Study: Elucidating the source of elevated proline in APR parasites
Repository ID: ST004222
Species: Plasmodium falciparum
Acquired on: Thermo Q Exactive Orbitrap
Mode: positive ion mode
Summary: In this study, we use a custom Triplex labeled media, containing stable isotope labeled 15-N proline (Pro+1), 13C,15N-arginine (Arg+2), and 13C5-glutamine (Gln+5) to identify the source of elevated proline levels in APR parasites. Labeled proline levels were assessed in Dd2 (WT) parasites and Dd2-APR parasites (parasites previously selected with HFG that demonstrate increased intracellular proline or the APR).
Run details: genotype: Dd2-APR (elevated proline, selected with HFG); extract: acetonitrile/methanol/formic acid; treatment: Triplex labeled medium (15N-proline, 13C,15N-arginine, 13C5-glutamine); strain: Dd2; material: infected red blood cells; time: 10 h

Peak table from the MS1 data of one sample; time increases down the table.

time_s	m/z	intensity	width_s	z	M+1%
20	82.045	2.7e5	3	-	-
20	158.036	3.1e5	2	-	-
21	158.019	2.9e5	1	-	-
22	158.005	2.2e5	2	-	-
22	88.076	1.3e6	1	-	-
22	127.073	1.0e6	1	-	-
22	210.149	9.7e5	1	-	-
22	101.071	9.6e5	1	-	-
22	98.071	8.7e5	1	-	-
22	84.056	7.5e5	1	-	-
22	86.060	5.1e5	1	-	-
22	111.092	3.7e5	2	-	-
22	99.055	3.3e5	1	-	-
22	114.092	3.3e5	40	-	-
22	214.180	3.3e5	2	-	-
22	125.083	3.1e5	1	-	-
22	116.071	3.1e5	2	-	-
22	85.040	2.6e5	1	-	-
22	139.074	2.6e5	1	-	-
22	226.054	2.5e5	3	-	-
22	129.066	2.4e5	1	-	-
22	127.087	2.3e5	1	-	-
22	134.097	2.1e5	2	-	-
22	153.078	1.8e5	1	-	-
22	171.150	1.1e6	21	1	9
22	214.125	8.0e5	1	-	-
22	391.285	6.6e5	4	1	21
22	231.117	5.6e5	1	-	-
22	107.070	3.8e5	3	-	-
22	223.054	3.2e5	2	-	-
22	102.092	3.0e5	10	-	-
22	158.081	2.7e5	1	-	-
22	111.056	2.7e5	2	-	-
22	97.040	2.6e5	4	-	-
22	192.139	2.4e5	18	-	-
22	230.085	2.3e5	2	-	-
22	89.060	2.2e5	11	-	-
23	225.070	4.5e5	5	-	-
23	113.964	3.6e5	1	-	-
23	200.973	2.3e5	41	-	-
